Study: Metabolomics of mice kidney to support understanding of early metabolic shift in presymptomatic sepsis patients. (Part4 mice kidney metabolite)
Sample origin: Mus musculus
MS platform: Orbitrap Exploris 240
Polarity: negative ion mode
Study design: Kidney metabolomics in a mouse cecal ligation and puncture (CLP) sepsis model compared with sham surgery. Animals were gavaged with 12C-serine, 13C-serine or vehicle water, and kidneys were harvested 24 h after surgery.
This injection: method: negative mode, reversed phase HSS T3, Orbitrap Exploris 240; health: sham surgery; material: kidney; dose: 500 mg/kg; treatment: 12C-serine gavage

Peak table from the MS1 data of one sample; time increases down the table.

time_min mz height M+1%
1.83 87.925 5.9e4 -
1.83 157.931 5.8e4 -
1.83 251.115 5.6e4 -
1.83 226.996 5.4e4 -
1.84 262.002 3.7e5 8
1.84 419.933 3.3e5 22
1.84 270.010 3.1e5 -
1.84 400.055 2.8e5 15
1.84 403.141 2.7e5 -
1.84 446.061 2.6e5 16
1.84 251.973 2.1e5 -
1.84 449.147 2.1e5 -
1.84 250.965 2.0e5 -
1.84 330.072 1.4e5 -
1.84 349.119 1.1e5 -
1.84 242.934 1.0e5 -
1.84 373.927 1.0e5 22
1.84 653.939 1.0e5 32
1.84 242.015 9.9e4 -
1.84 517.134 9.5e4 -
1.84 286.062 9.4e4 -
1.84 103.920 8.7e4 -
1.84 278.049 8.3e4 -
1.84 252.962 7.9e4 -
1.84 307.000 7.1e4 -
1.84 198.994 7.1e4 -
1.84 345.045 7.0e4 -
1.84 349.058 6.8e4 -
1.84 324.036 6.7e4 -
1.84 232.041 6.5e4 -
1.84 258.999 6.4e4 -
1.84 208.972 6.2e4 -
1.84 491.006 6.0e4 -
1.84 436.032 6.0e4 -
1.84 349.868 5.8e4 -
1.84 243.941 5.7e4 -
1.84 273.972 5.5e4 -
1.85 240.937 1.7e5 -
1.85 328.982 1.5e5 -
1.85 582.866 7.7e4 33
1.85 318.953 7.7e4 -
1.85 276.139 7.1e4 -
1.85 374.987 6.8e4 -
1.85 276.913 6.5e4 -
1.85 278.910 5.6e4 -
1.86 128.878 7.7e4 -
1.88 339.838 6.8e4 -
1.89 549.167 8.9e4 -
1.89 456.024 8.6e4 -
1.90 455.016 7.3e4 -
1.91 329.966 1.7e5 -
1.91 348.026 1.2e5 -
1.91 173.093 8.8e4 -
1.92 348.859 1.7e5 -
1.92 272.173 1.2e5 -
1.92 248.904 6.0e4 -
1.93 239.903 1.1e5 -
1.93 128.035 7.2e4 -
1.93 258.978 7.1e4 -
1.93 272.958 7.0e4 -
1.93 304.984 6.4e4 -
1.93 305.992 6.3e4 -
1.95 160.842 4.0e5 3
1.95 178.018 2.0e5 -
1.95 285.120 1.3e5 -
1.95 126.881 1.2e5 -
1.95 170.871 1.2e5 -
1.95 164.836 1.2e5 -
1.95 136.863 1.1e5 -
1.95 136.910 1.1e5 -
1.95 183.848 1.0e5 -
1.95 170.833 8.0e4 -
1.95 187.861 7.8e4 -
1.95 256.955 7.6e4 -
1.95 185.845 6.3e4 -
1.95 238.858 6.2e4 -
1.95 189.858 5.1e4 -
1.96 255.822 1.3e5 -
1.96 333.121 1.1e5 -
1.97 100.934 3.4e5 -
1.97 197.808 1.6e5 -
1.97 199.805 8.7e4 -
1.97 236.930 6.5e4 -
1.97 119.035 5.1e4 -
1.98 327.966 3.2e5 11
1.98 116.929 2.5e5 -
1.98 129.936 2.0e5 12
1.98 337.994 1.8e5 10
1.98 261.109 1.4e5 -
1.98 123.902 1.2e5 -
1.98 238.875 1.1e5 -
1.98 101.941 1.1e5 -
1.98 144.923 1.0e5 -
1.98 173.926 9.6e4 -
1.98 123.878 8.7e4 -
1.98 353.913 8.2e4 -
1.98 223.902 8.0e4 -
1.98 228.846 8.0e4 -
1.98 148.879 7.9e4 -
1.98 213.873 7.3e4 -
1.98 119.908 7.3e4 -
1.98 355.910 7.1e4 -
1.98 293.885 6.9e4 -
1.98 85.947 6.3e4 -
1.98 303.913 6.1e4 -
1.98 321.930 5.9e4 -
1.98 340.943 5.6e4 -
1.98 275.919 5.5e4 -
2.00 163.941 1.3e5 -
2.00 465.787 7.1e4 34
2.00 91.912 6.2e4 -
2.00 283.856 6.1e4 -
2.01 180.900 1.1e5 -
2.01 336.859 1.1e5 10
2.01 179.936 9.5e4 -
2.01 511.793 9.2e4 32
2.01 134.988 8.4e4 -
2.01 143.884 7.2e4 -
2.02 197.902 3.8e5 -
2.02 187.874 1.6e5 -
2.02 219.863 1.5e5 -
2.02 199.899 1.3e5 -
2.02 153.913 1.0e5 -
2.02 307.856 8.4e4 -
2.03 229.874 1.9e5 -
2.03 172.868 8.5e4 -
2.03 183.848 6.5e4 -
2.03 257.914 5.9e4 -
2.04 219.845 2.6e5 -
2.04 163.847 2.3e5 -
2.04 161.850 2.0e5 -
2.04 221.842 1.8e5 -
2.04 195.811 1.3e5 -
2.04 257.819 1.2e5 -
2.04 129.867 1.1e5 -
2.04 189.870 9.5e4 -
2.04 165.844 7.1e4 -
2.04 265.890 6.9e4 -
2.04 231.871 6.8e4 -
2.04 187.861 6.8e4 -
2.04 265.851 5.3e4 -
2.07 201.957 3.2e5 -
2.07 116.929 2.4e5 -
2.07 157.968 1.9e5 -
2.08 155.952 3.9e5 -
2.08 241.974 2.7e5 -
2.08 199.978 2.3e5 -
2.08 99.926 1.6e5 -
2.08 245.966 9.6e4 -
2.08 174.962 7.8e4 -
2.09 225.958 1.7e5 -
2.09 228.937 8.8e4 -
2.09 88.040 7.8e4 -
2.09 133.014 6.7e4 -
2.10 188.949 4.0e5 -
2.10 268.978 3.9e5 8
2.10 178.920 3.4e5 -
2.10 144.959 2.6e5 -
2.10 183.947 2.6e5 -
2.10 227.973 2.5e5 -
2.10 221.012 2.5e5 -
2.10 87.009 2.2e5 -
2.10 203.014 2.1e5 -
2.10 71.014 2.0e5 -
2.10 185.963 1.8e5 -
2.10 201.038 1.6e5 -
2.10 332.900 1.5e5 -
2.10 242.979 1.4e5 -
2.10 240.983 1.2e5 -
2.10 376.926 1.1e5 -
2.10 375.918 1.0e5 -
2.10 143.952 9.3e4 -
2.10 189.957 9.1e4 -
2.10 214.897 7.7e4 -
2.10 390.906 7.2e4 29
2.10 218.982 6.3e4 -
2.10 312.009 5.8e4 -
2.10 236.971 5.8e4 -
2.10 455.948 5.6e4 -
2.10 190.950 5.5e4 -
2.10 263.008 5.2e4 -
2.10 203.087 5.2e4 -
2.12 187.978 2.9e5 -
2.12 233.947 1.8e5 -
2.12 229.972 1.8e5 -
2.12 464.942 1.2e5 28
2.12 115.021 9.5e4 -
2.12 201.071 6.0e4 -
2.12 196.957 5.7e4 -
2.13 420.916 1.3e5 32
2.13 267.944 5.6e4 -
2.14 346.880 2.1e5 11
2.14 392.885 8.0e4 -
2.14 410.887 6.7e4 -
2.14 535.829 6.4e4 -
2.15 180.917 1.1e5 -
2.15 186.923 9.9e4 -
2.15 377.897 8.9e4 -
2.15 261.073 6.4e4 -
2.15 188.921 6.4e4 -
2.15 256.911 5.8e4 -
2.15 367.869 5.1e4 -
2.16 334.880 6.6e4 -
2.16 259.910 5.5e4 -
2.18 215.886 2.3e5 -
2.18 244.130 1.7e5 11
2.18 169.899 9.4e4 -
2.18 262.909 8.6e4 -
2.18 179.928 6.2e4 -
2.18 260.909 5.7e4 -
2.19 213.889 3.5e5 -
2.19 116.929 2.1e5 -
2.19 223.918 1.6e5 -
2.19 225.915 5.4e4 -
2.20 146.046 6.4e4 -
2.21 217.119 4.4e5 9
2.21 379.877 6.4e4 -
2.21 173.093 5.6e4 -
2.21 352.013 5.3e4 -
2.22 341.984 8.5e4 -
2.22 343.981 5.4e4 -
2.24 201.957 1.6e5 -
2.24 157.968 1.0e5 -
2.25 100.934 2.8e5 -
2.25 311.038 5.3e4 -
2.30 100.934 2.8e5 -
2.30 116.929 2.6e5 -
2.34 148.044 4.3e5 6
2.34 272.909 2.5e5 -
2.34 326.964 1.9e5 12
2.34 360.953 1.5e5 17
2.34 290.987 1.5e5 -
2.34 310.882 1.2e5 -
2.34 237.055 8.9e4 -
2.34 284.934 7.7e4 -
2.34 238.948 7.7e4 -
2.34 406.959 7.2e4 -
2.34 338.971 6.0e4 -
2.35 132.868 3.3e5 -
2.35 134.865 2.7e5 -
2.35 155.874 2.5e5 -
2.35 162.839 2.4e5 4
2.35 160.842 2.4e5 -
2.35 451.905 2.2e5 29
2.35 336.992 2.0e5 -
2.35 282.937 2.0e5 -
2.35 293.975 1.9e5 -
2.35 348.859 1.9e5 -
2.35 442.017 1.7e5 -
2.35 157.872 1.7e5 -
2.35 274.906 1.6e5 -
2.35 248.976 1.4e5 -
2.35 283.946 1.2e5 -
2.35 510.005 1.2e5 -
2.35 308.885 1.1e5 -
2.35 273.917 1.1e5 -
2.35 614.838 1.0e5 22
2.35 301.982 9.7e4 23
2.35 385.983 9.6e4 -
2.35 126.881 8.6e4 -
2.35 463.999 8.4e4 -
2.35 223.924 6.9e4 -
2.35 350.925 6.9e4 -
2.35 233.953 6.6e4 -
2.35 405.899 6.2e4 -
2.35 128.878 6.2e4 -
2.35 158.908 6.2e4 -
2.35 187.861 5.6e4 -
2.36 170.833 7.9e4 -
2.41 144.923 1.4e5 -
2.41 285.874 1.3e5 -
2.41 115.004 1.2e5 -
2.41 305.932 1.1e5 14
2.41 173.926 1.1e5 -
2.41 295.903 1.1e5 -
2.41 201.957 1.0e5 -
2.41 287.871 8.2e4 -
2.41 275.845 8.1e4 -
2.41 277.842 7.5e4 -
2.41 71.014 7.0e4 -
2.41 277.937 6.3e4 -
2.41 119.908 6.2e4 -
2.41 99.926 6.1e4 -
2.41 101.934 6.0e4 -
2.41 134.895 5.1e4 -
2.41 267.908 5.1e4 -
2.42 303.913 6.2e4 -
2.45 102.934 7.7e4 -
2.46 465.787 7.6e4 -
2.48 187.861 5.6e4 -
2.49 116.929 2.2e5 -
2.49 258.182 7.2e4 -
2.51 229.874 1.9e5 -
2.51 134.988 9.1e4 -
2.51 256.955 7.0e4 -
2.51 91.912 7.0e4 -
2.51 181.995 5.7e4 -
2.52 132.868 4.3e5 -
2.52 134.865 3.5e5 -
2.52 155.874 3.1e5 -
2.52 219.845 2.5e5 -
2.52 157.872 2.1e5 -
2.52 160.842 2.0e5 -
2.52 195.811 1.8e5 -
2.52 136.863 1.4e5 -
2.52 255.822 1.1e5 -
2.52 257.819 1.1e5 -
2.52 199.805 9.8e4 -
2.52 208.918 7.6e4 -
2.52 231.871 7.2e4 -
2.52 172.868 6.7e4 -
2.52 230.843 6.0e4 -
2.52 265.851 5.6e4 -
2.52 210.916 5.5e4 -
2.53 197.808 1.9e5 -
2.53 221.842 1.6e5 -
2.54 163.847 3.0e5 -
2.54 228.846 9.1e4 -
2.55 197.902 4.3e5 -
2.55 161.850 2.9e5 -
2.55 209.834 2.4e5 -
2.55 219.863 1.9e5 -
2.55 199.899 1.5e5 -
2.55 189.871 1.2e5 -
2.55 165.844 9.3e4 -
2.55 143.884 8.8e4 -
2.55 283.856 7.5e4 -
2.56 187.874 1.9e5 -
2.56 238.875 1.3e5 -
2.56 210.879 6.1e4 -
2.58 129.936 2.7e5 -
2.58 116.929 2.7e5 -
2.58 213.873 1.1e5 -
2.58 85.947 9.1e4 -
2.58 293.885 9.1e4 -
2.58 119.908 8.4e4 -
2.58 265.890 7.0e4 -
2.58 201.957 5.5e4 -
2.58 145.881 5.5e4 12
2.59 153.913 1.3e5 -
2.59 223.902 1.1e5 -
2.59 248.904 6.2e4 -
2.59 275.919 5.9e4 -
2.59 169.907 5.5e4 -
2.59 242.888 5.4e4 -
2.59 220.909 5.1e4 -
2.63 298.906 4.0e5 6
2.63 218.939 4.0e5 4
2.63 228.968 3.5e5 7
2.63 210.958 2.4e5 -
2.63 256.963 1.5e5 -
2.63 234.934 1.2e5 -
2.63 210.907 1.1e5 -
2.63 244.963 1.1e5 -
2.63 330.916 7.1e4 -
2.63 246.934 6.8e4 -
2.63 260.934 6.6e4 -
2.63 277.903 5.5e4 -
2.63 212.973 5.5e4 -
2.63 366.893 5.2e4 -
2.64 381.943 3.6e5 15
2.64 292.871 3.4e5 8
2.64 227.960 2.2e5 -
2.64 256.894 1.9e5 -
2.64 262.015 1.8e5 9
2.64 439.032 1.7e5 31
2.64 348.888 1.6e5 11
2.64 290.010 1.6e5 -
2.64 208.910 1.6e5 -
2.64 312.911 1.5e5 -
2.64 275.906 1.3e5 -
2.64 385.891 1.3e5 17
2.64 250.905 1.3e5 -
2.64 311.883 1.1e5 -
2.64 244.004 9.2e4 -
2.64 286.882 7.1e4 -
2.64 313.880 6.9e4 -
2.64 345.052 5.7e4 -
2.64 343.970 5.1e4 -
2.65 132.868 4.2e5 -
2.65 217.931 3.5e5 -
2.65 134.865 3.3e5 -
2.65 253.909 2.2e5 -
2.65 302.136 1.6e5 16
2.65 136.863 1.4e5 -
2.65 255.906 1.4e5 -
2.65 219.928 1.2e5 -
2.65 373.890 9.3e4 -
2.65 225.934 8.2e4 -
2.65 322.940 6.5e4 -
2.65 410.922 5.4e4 -
2.65 227.931 5.3e4 -
2.65 314.908 5.2e4 -
2.66 243.062 7.8e4 -
2.71 100.934 3.7e5 -
2.71 119.908 8.0e4 -
2.73 258.182 3.7e5 14
2.75 228.846 7.7e4 -
2.76 116.929 2.7e5 -
2.76 161.850 2.4e5 -
